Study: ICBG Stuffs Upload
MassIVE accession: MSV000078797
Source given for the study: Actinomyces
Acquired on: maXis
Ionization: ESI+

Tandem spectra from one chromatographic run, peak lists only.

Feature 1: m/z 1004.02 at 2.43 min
198.97|69 360.32|38 366.91|305 412.88|297 415.77|137 452.93|191 601.94|244 607.76|122 678.99|168 680.83|351 703.22|282 717.97|236 725.37|313 774.17|328 789.99|145 816.60|259 847.62|290 851.96|229 869.94|244 875.12|221 884.56|130 943.98|999 944.98|297 948.49|92 963.94|214 990.01|252.

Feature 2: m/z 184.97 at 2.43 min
59.33|193 74.07|173 97.96|498 98.95|197 99.30|261 103.73|185 106.97|429 111.97|249 115.97|702 116.46|201 117.93|205 118.94|221 124.98|999 125.97|269 126.98|233 133.98|955 134.47|209 134.98|221 138.95|205 142.99|493 143.48|217 143.98|201 153.98|201 156.97|177 163.97|217 172.97|180 174.99|229 176.99|213.

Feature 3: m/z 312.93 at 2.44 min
125.26|238 132.91|337 133.41|251 134.95|318 162.91|298 165.02|238 171.55|298 181.01|271 196.92|225 209.86|298 212.93|318 220.87|344 225.90|377 230.89|278 241.92|298 250.86|390 252.32|304 255.88|357 258.90|701 268.91|238 276.91|298 277.91|225 278.90|238 291.39|304 292.41|324 294.92|999 296.91|318 312.93|675.

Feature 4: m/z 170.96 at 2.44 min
45.04|236 45.31|225 80.71|314 84.38|253 88.95|56 96.99|264 106.97|253 115.97|303 116.93|275 121.99|309 124.70|314 124.98|331 133.99|286 134.48|264 134.94|999 135.95|146 136.62|196 142.98|359 152.87|140 152.91|174 152.95|533 153.00|275 155.46|236 163.96|270 164.54|331 170.97|196.

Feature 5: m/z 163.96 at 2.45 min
81.99|356 89.95|405 96.89|293 106.97|349 115.97|713 116.93|915 120.93|307 120.94|370 120.96|391 122.96|224 124.98|999 125.48|328 126.50|217 127.94|259 128.87|217 133.98|643 134.94|594 134.98|356 135.06|314 135.60|349 136.09|259 142.98|685 143.98|370 144.48|342 146.68|259 152.95|573 155.45|363 156.96|245.

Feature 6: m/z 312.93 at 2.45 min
103.06|504 113.19|360 130.93|351 135.05|396 182.94|396 187.03|468 222.89|576 228.59|522 239.64|378 240.44|414 250.95|378 252.94|558 258.88|468 258.90|666 270.42|531 276.90|999 278.91|396 279.89|378 281.94|360 286.91|342 294.91|945 296.88|441 296.92|459 300.41|432 302.42|414 306.90|342 312.87|486 312.93|360.

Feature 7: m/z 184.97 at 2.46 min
56.02|310 88.88|249 88.95|230 97.96|263 97.97|216 106.96|722 108.96|272 115.97|999 115.99|417 116.46|239 116.98|272 120.96|230 124.97|436 125.98|277 133.98|811 134.48|216 134.95|235 134.98|385 135.97|249 138.97|263 142.99|746 143.48|253 144.98|300 146.46|272 148.95|225 156.97|441 157.67|310 176.98|216.

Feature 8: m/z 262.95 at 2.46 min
97.99|348 104.19|513 134.94|449 143.09|348 160.48|477 176.90|358 180.92|312 182.94|431 198.93|999 202.89|348 212.92|348 214.94|339 214.98|367 216.94|339 218.95|302 220.97|486 222.93|431 226.93|651 232.94|422 234.89|431 234.95|706 235.95|422 238.94|358 244.94|339 245.91|431 246.89|330 252.96|477 252.98|632.

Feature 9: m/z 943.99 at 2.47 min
115.04|245 377.46|180 469.84|269 470.49|293 507.49|287 707.67|395 767.16|239 790.69|275 817.66|227 855.17|120 897.76|138 901.85|72 902.09|120 921.98|150 927.06|180 933.57|72 943.99|999 944.01|407.

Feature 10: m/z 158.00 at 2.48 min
47.38|350 65.12|320 88.96|599 97.96|909 98.46|559 106.97|509 115.97|859 116.93|679 117.93|509 117.98|380 118.40|170 118.93|490 120.94|170 124.92|529 124.97|999 125.47|500 125.56|170 131.97|330 133.98|999 134.53|420 134.94|569 136.47|649 136.97|400 142.98|989 143.49|130 143.51|170 144.40|100 152.95|320.

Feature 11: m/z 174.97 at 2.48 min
55.96|196 68.68|185 92.90|412 101.96|201 106.99|201 116.06|242 118.97|190 124.87|268 124.97|258 125.98|263 132.50|268 133.99|268 134.94|232 138.93|211 138.95|814 138.98|237 139.96|180 140.97|314 152.95|185 156.94|247 156.96|767 157.96|180 158.97|273 164.98|288 166.31|232 170.98|237 172.97|278 174.97|999.

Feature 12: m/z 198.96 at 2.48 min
49.86|274 62.85|408 64.11|250 76.53|292 83.16|299 99.71|262 106.99|268 116.98|286 120.96|311 122.95|274 132.92|292 138.95|426 138.96|500 139.95|487 140.96|292 152.70|341 152.95|402 156.97|774 157.96|256 158.97|360 161.98|311 167.06|311 169.55|311 174.97|999 175.97|268 175.99|372 176.98|323 192.99|244.

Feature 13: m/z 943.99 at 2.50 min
134.99|164 343.26|111 394.57|84 402.91|89 446.85|138 489.48|182 489.91|67 498.50|120 510.83|133 616.64|107 622.34|84 656.67|173 758.31|195 767.79|62 776.68|173 787.66|204 803.10|169 831.12|204 831.70|160 883.21|89 901.99|124 902.03|195 903.01|111 927.86|93 944.00|999 944.10|75.

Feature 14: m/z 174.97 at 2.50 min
48.05|213 51.89|260 58.67|213 69.48|306 100.95|180 101.67|226 106.97|386 116.89|246 116.93|233 120.95|340 122.95|260 124.98|426 132.73|360 133.98|260 134.94|353 138.95|913 138.97|460 139.99|346 145.95|360 146.95|306 152.95|406 156.96|753 157.97|206 158.98|246 159.09|213 159.19|100 163.96|333 174.98|999.

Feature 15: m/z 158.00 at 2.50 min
47.72|225 71.72|286 84.87|152 88.96|366 89.45|335 92.56|311 97.96|999 98.46|341 106.97|652 106.99|329 115.96|603 116.47|189 116.93|432 116.98|262 120.94|256 124.98|573 133.98|408 134.33|73 134.48|231 134.94|634 134.98|408 135.98|238 136.94|299 138.96|299 142.98|323 143.50|402 145.58|91 152.95|335.

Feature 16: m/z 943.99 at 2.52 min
243.86|181 507.53|225 509.53|400 657.98|150 674.73|131 734.69|269 805.16|100 902.08|144 923.72|206 943.80|169 944.00|999 944.17|162 944.30|44.

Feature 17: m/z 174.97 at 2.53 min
45.08|251 54.67|314 88.96|241 94.65|225 106.96|309 116.93|235 117.97|272 122.95|241 127.96|303 128.16|330 128.94|330 134.94|277 134.99|324 137.97|277 138.95|999 139.95|309 140.96|387 142.99|298 143.98|267 146.97|298 153.48|335 154.95|246 156.97|324 157.96|324 158.97|486 164.47|241 164.92|225 174.97|696.

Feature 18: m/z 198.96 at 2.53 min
55.02|179 57.70|175 58.87|188 70.98|183 75.12|275 86.70|244 95.96|214 102.96|249 104.82|209 105.95|262 113.97|201 116.94|227 120.95|432 129.07|201 134.94|183 138.95|999 139.94|240 140.96|441 141.96|179 147.97|179 156.07|183 156.96|737 156.98|323 157.31|188 158.97|532 174.98|467 175.98|262 176.98|262.

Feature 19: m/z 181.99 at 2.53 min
97.96|413 97.98|427 100.93|275 106.96|297 107.47|275 115.97|297 116.93|253 118.93|311 120.95|376 124.98|442 125.15|239 125.67|275 128.16|224 133.98|941 134.94|427 135.95|348 136.93|311 138.95|253 138.97|376 140.95|391 142.98|999 162.06|261 164.47|579 167.44|427 173.47|326 174.97|854 174.99|217 174.99|282.

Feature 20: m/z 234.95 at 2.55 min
92.10|182 98.00|182 126.62|187 133.98|274 140.98|170 141.50|203 150.92|199 157.98|232 160.91|216 163.51|187 163.61|207 168.90|236 168.92|170 172.97|162 174.98|220 186.93|170 190.17|224 192.95|236 196.01|187 198.93|216 198.95|294 199.93|187 200.92|174 202.94|253 209.47|174 212.92|249 216.94|452 234.95|999.

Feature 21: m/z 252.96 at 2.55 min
77.79|134 95.02|120 107.81|108 136.90|113 140.92|129 148.87|115 149.98|132 152.16|115 158.94|110 165.91|110 167.91|125 168.92|139 176.90|151 180.83|144 186.40|110 189.47|139 192.94|127 198.93|834 200.92|108 216.94|441 218.93|208 220.92|132 234.95|999 235.95|110 236.95|170 237.96|108 248.94|125 252.96|113.

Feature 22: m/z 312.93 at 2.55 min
45.23|353 158.93|368 162.91|278 165.44|398 170.25|263 173.78|360 178.08|285 185.45|315 190.90|330 199.09|270 203.88|338 224.06|421 224.88|293 236.87|368 237.10|383 238.16|263 247.08|308 256.89|368 261.91|353 273.88|270 274.90|315 274.92|308 276.91|999 294.92|563 295.94|346 296.93|360 308.92|368 312.92|699.

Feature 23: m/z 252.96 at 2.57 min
48.96|155 59.36|158 62.23|158 105.35|217 106.05|162 112.93|214 119.20|162 167.76|162 168.80|165 173.94|172 177.90|203 195.91|162 198.93|496 199.91|186 200.92|169 201.92|286 204.32|200 205.86|169 216.94|830 216.97|179 217.93|169 218.94|158 230.92|169 234.95|999 235.96|200 239.94|231 240.43|193 252.96|438.

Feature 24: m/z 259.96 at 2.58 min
76.10|389 82.54|343 105.07|343 135.66|259 140.96|259 142.98|442 162.82|328 170.96|297 176.90|359 180.92|343 189.40|297 194.91|579 197.34|389 197.94|374 198.92|488 198.94|389 200.95|473 204.92|236 216.95|221 217.93|343 218.93|290 234.94|999 235.94|839 236.92|366 236.94|366 236.96|336 238.95|244 252.96|397.

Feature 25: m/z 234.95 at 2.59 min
55.81|384 86.74|366 93.15|329 97.96|341 112.99|268 115.97|353 116.93|469 120.98|286 132.91|335 133.98|372 134.94|299 150.97|305 152.90|280 178.92|335 180.92|554 185.53|311 185.92|305 187.94|292 193.97|329 194.91|286 198.93|999 199.94|372 203.93|280 209.95|353 216.94|719 225.92|274 234.95|597 234.96|372.

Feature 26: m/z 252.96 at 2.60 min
52.54|129 96.08|99 138.58|99 156.97|325 162.61|149 165.90|97 167.92|147 174.12|138 174.80|99 178.45|111 180.92|662 194.64|124 196.34|108 198.93|332 199.93|147 200.94|120 205.60|108 208.92|129 216.94|310 221.92|133 222.92|142 223.93|127 230.93|140 233.97|102 234.95|999 235.95|129 236.95|448 252.95|108.

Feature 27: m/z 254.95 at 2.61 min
71.23|240 120.84|235 120.96|289 126.06|295 138.96|448 156.98|289 169.01|251 182.91|360 185.93|262 186.93|251 198.89|257 198.93|688 199.89|295 200.92|251 208.92|420 210.48|273 216.94|710 217.95|246 218.94|349 234.91|311 234.95|999 236.95|682 237.99|273 239.94|251 240.44|257 252.96|333 253.01|311 254.96|426.

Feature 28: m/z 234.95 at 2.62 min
93.65|264 99.88|304 107.85|243 112.92|264 120.95|512 122.95|304 132.91|314 156.97|385 157.95|243 158.92|269 158.99|259 161.91|294 166.95|279 180.92|269 183.95|254 189.05|259 198.93|999 198.97|269 199.95|249 200.63|289 204.92|254 208.93|365 212.97|294 216.94|745 217.01|259 218.94|406 234.84|264 234.95|416.

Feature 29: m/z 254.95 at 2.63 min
57.03|210 83.08|218 117.65|218 142.82|201 163.46|235 168.92|197 180.92|189 193.30|264 194.92|260 195.41|197 196.93|189 198.93|760 199.93|319 200.93|449 204.91|222 208.93|193 213.94|222 214.91|197 216.94|739 218.94|705 229.91|235 232.97|193 234.95|999 234.98|336 236.95|189 252.95|395 252.99|201 254.95|222.

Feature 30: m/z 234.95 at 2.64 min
59.91|459 77.04|426 85.88|450 95.59|385 96.18|532 114.74|483 117.93|385 132.91|385 138.97|426 140.92|418 144.06|401 165.95|401 171.67|385 174.95|450 175.14|410 176.45|442 180.92|688 180.95|442 182.92|679 182.94|434 182.98|450 186.93|639 198.93|999 216.95|581 223.43|393 226.96|410 231.93|475 234.95|843.

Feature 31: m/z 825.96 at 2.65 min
254.92|427 335.89|375 337.89|583 467.91|323 469.95|437 502.17|250 559.76|395 565.97|427 581.93|468 589.26|323 595.73|94 599.96|302 602.56|593 603.65|166 610.25|125 622.69|333 694.08|364 694.71|427 695.95|333 701.86|104 750.71|323 761.22|468 762.73|177 789.98|250 822.07|281 825.97|999.

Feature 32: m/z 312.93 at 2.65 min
131.70|344 140.31|413 149.92|379 152.64|508 167.03|370 168.31|422 191.10|362 201.26|388 206.88|353 209.88|474 246.91|388 251.94|344 255.89|431 258.90|396 263.92|422 269.93|405 276.90|672 277.91|370 278.91|534 281.89|388 286.90|353 290.91|344 294.91|999 294.94|344 295.87|405 295.91|431 296.93|456 312.93|715.

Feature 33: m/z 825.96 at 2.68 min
175.99|314 183.91|272 329.00|413 355.94|41 419.94|272 423.79|173 449.90|297 455.14|41 473.91|149 515.73|405 519.89|231 570.00|239 577.95|239 582.93|107 583.74|413 592.69|264 599.96|182 619.72|289 638.75|264 651.72|355 693.77|264 693.93|388 694.01|297 749.76|124 825.95|999.

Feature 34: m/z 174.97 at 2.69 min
53.47|231 53.66|201 69.33|185 84.24|181 90.02|181 90.90|185 106.96|189 115.97|189 116.93|509 124.98|363 133.98|189 134.95|204 138.95|783 140.95|467 141.97|185 142.99|228 145.07|185 145.61|193 146.45|220 148.97|201 156.96|999 158.98|324 160.93|189 163.96|266 164.97|235 166.29|208 172.97|216 174.97|957.

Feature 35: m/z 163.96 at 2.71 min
61.13|235 88.95|428 97.96|395 98.96|353 106.97|361 108.59|201 115.97|403 116.54|134 116.94|277 117.71|168 120.94|302 124.97|386 125.05|143 125.98|134 133.98|999 134.48|378 134.53|76 134.95|437 135.48|218 136.26|109 138.26|411 142.99|453 143.00|445 145.95|428 152.96|520 154.96|428 156.97|495 159.15|311.

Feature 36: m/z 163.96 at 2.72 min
88.96|471 97.96|490 98.45|565 106.96|471 114.84|283 115.97|801 124.98|415 125.48|631 133.98|999 134.58|471 134.94|434 136.01|452 138.96|481 141.40|47 142.98|500 145.95|452 152.95|537 157.96|179 163.96|641.

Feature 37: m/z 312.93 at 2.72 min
109.08|285 170.01|247 179.62|341 183.07|240 190.91|259 196.02|247 196.91|373 210.87|234 211.89|259 215.92|285 228.91|221 234.96|272 244.41|354 244.87|240 252.95|278 258.90|430 268.88|253 271.86|322 272.89|259 276.91|771 278.90|253 288.90|247 294.92|999 295.91|234 296.90|297 296.94|335 297.87|253 312.93|557.

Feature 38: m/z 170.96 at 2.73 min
48.80|405 91.19|396 109.97|396 115.96|45 116.93|666 118.93|252 119.44|477 124.97|477 125.48|441 127.61|450 133.98|999 134.95|459 138.97|261 142.98|495 152.95|396.

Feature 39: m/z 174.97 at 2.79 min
61.89|202 77.81|149 97.96|250 115.97|437 118.10|259 120.95|341 122.61|211 122.95|221 124.98|298 131.82|178 133.98|230 136.98|159 138.67|115 138.95|293 139.95|163 141.96|187 142.03|221 142.98|202 144.39|110 156.96|946 157.96|173 158.96|197 159.97|139 166.35|274 170.96|221 172.96|235 174.97|999 175.01|317.

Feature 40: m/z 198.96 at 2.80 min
65.92|371 72.79|358 95.01|352 100.94|308 101.33|258 103.69|295 109.59|308 116.93|521 117.89|245 117.92|245 122.95|308 129.57|251 134.94|553 138.71|276 138.95|710 139.95|339 140.96|440 152.95|327 156.97|716 158.97|308 162.97|402 164.96|251 168.97|264 174.97|999 175.97|264 176.89|270 176.98|528 191.21|276.

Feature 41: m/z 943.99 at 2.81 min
396.49|188 426.53|198 429.36|326 433.95|277 442.97|514 674.82|425 719.16|396 725.66|504 741.94|158 769.74|109 782.67|257 817.98|257 838.64|168 884.97|49 902.06|277 923.02|356 932.87|336 943.72|218 943.79|109 944.01|999 944.26|287.

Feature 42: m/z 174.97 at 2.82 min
46.05|316 64.47|435 88.96|384 97.15|384 97.96|452 99.73|359 100.95|341 104.94|324 115.97|393 116.99|384 117.94|384 120.95|504 122.94|367 125.99|444 136.93|350 138.95|948 140.96|512 142.98|546 143.99|401 148.95|435 150.96|333 156.96|785 157.96|384 158.97|751 158.99|341 161.00|393 163.96|418 174.98|999.

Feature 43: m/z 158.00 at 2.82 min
45.90|339 88.96|452 97.96|469 98.46|487 98.96|426 106.96|999 114.36|313 116.93|287 116.97|478 117.93|469 117.97|469 118.47|460 118.94|469 121.94|321 124.98|547 125.94|408 126.34|156 130.77|556 131.18|556 133.78|408 133.98|582 134.74|139 134.94|739 134.98|452 138.95|400 139.96|374 142.98|842 152.95|391.

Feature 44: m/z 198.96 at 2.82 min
46.88|462 50.48|355 50.69|380 77.28|363 95.08|330 106.99|347 120.95|355 122.94|330 124.15|339 126.00|487 130.97|553 130.99|438 133.98|487 134.94|371 135.94|388 138.95|925 140.96|388 141.95|503 152.95|355 156.96|933 157.98|355 158.96|388 158.97|545 174.97|999 174.99|363 176.98|710 192.97|388 198.99|438.

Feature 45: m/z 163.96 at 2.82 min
88.95|300 94.74|307 98.63|200 98.76|292 103.04|284 106.96|822 115.97|323 116.94|238 120.90|200 124.98|507 132.94|361 133.95|246 133.98|999 142.98|645 151.98|154 161.95|284 163.95|438.

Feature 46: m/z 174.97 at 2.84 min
56.49|239 65.69|87 68.59|71 75.12|217 88.97|331 89.42|255 93.64|163 96.16|195 106.96|288 111.36|212 116.93|206 120.94|261 122.97|239 134.48|76 134.94|293 135.94|141 138.96|760 140.95|304 142.99|250 148.44|157 154.29|244 156.96|489 157.98|157 158.97|282 164.97|288 170.96|217 172.97|87 174.97|999.

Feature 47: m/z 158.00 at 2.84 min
88.96|407 90.34|495 95.91|310 100.76|451 102.96|292 106.97|345 107.00|407 115.97|548 116.47|398 116.93|300 116.99|575 118.14|486 121.43|327 124.97|752 125.47|539 133.90|230 133.98|999 134.94|530 134.98|354 136.00|442 137.30|433 142.98|875 143.26|283 143.48|398 151.99|354 152.95|327 152.97|265 158.30|141.

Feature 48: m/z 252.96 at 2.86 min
57.59|242 59.36|201 61.18|251 97.89|201 104.61|269 115.97|333 134.95|278 153.69|205 158.91|228 163.97|214 164.46|228 170.96|228 178.88|201 181.92|205 182.92|210 184.93|329 190.91|233 196.18|237 198.93|821 200.92|442 203.12|269 203.94|246 204.90|255 216.94|643 234.95|999 235.96|237 237.94|228 252.96|324.

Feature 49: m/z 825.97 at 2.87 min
141.44|67 180.02|318 236.81|311 248.88|266 337.90|178 383.03|178 400.06|259 433.94|229 461.21|200 581.97|170 583.94|192 599.40|259 614.60|37 660.73|252 677.97|207 693.99|185 694.98|74 695.90|252 696.62|237 723.39|89 746.68|200 752.65|222 825.95|999 825.96|459 826.31|222.

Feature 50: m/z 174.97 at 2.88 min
48.73|170 50.37|218 59.57|170 60.12|194 72.63|170 86.52|202 93.91|186 103.14|166 106.96|234 120.94|182 124.91|174 125.48|190 133.98|222 134.48|432 134.94|218 136.96|186 138.95|650 140.96|345 141.01|178 152.95|190 156.96|503 158.93|186 158.97|182 163.97|226 165.48|178 174.82|214 174.97|999 175.02|226.

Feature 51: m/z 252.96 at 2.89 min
54.23|117 70.08|95 98.32|119 131.37|99 154.95|121 155.04|115 163.05|121 173.48|138 174.99|208 180.93|91 181.92|97 182.91|106 188.93|115 196.90|91 198.89|102 198.93|478 208.93|173 213.93|95 216.94|471 217.94|110 218.93|104 219.88|138 229.93|138 230.90|134 234.95|999 236.96|110 242.43|102 252.95|221.
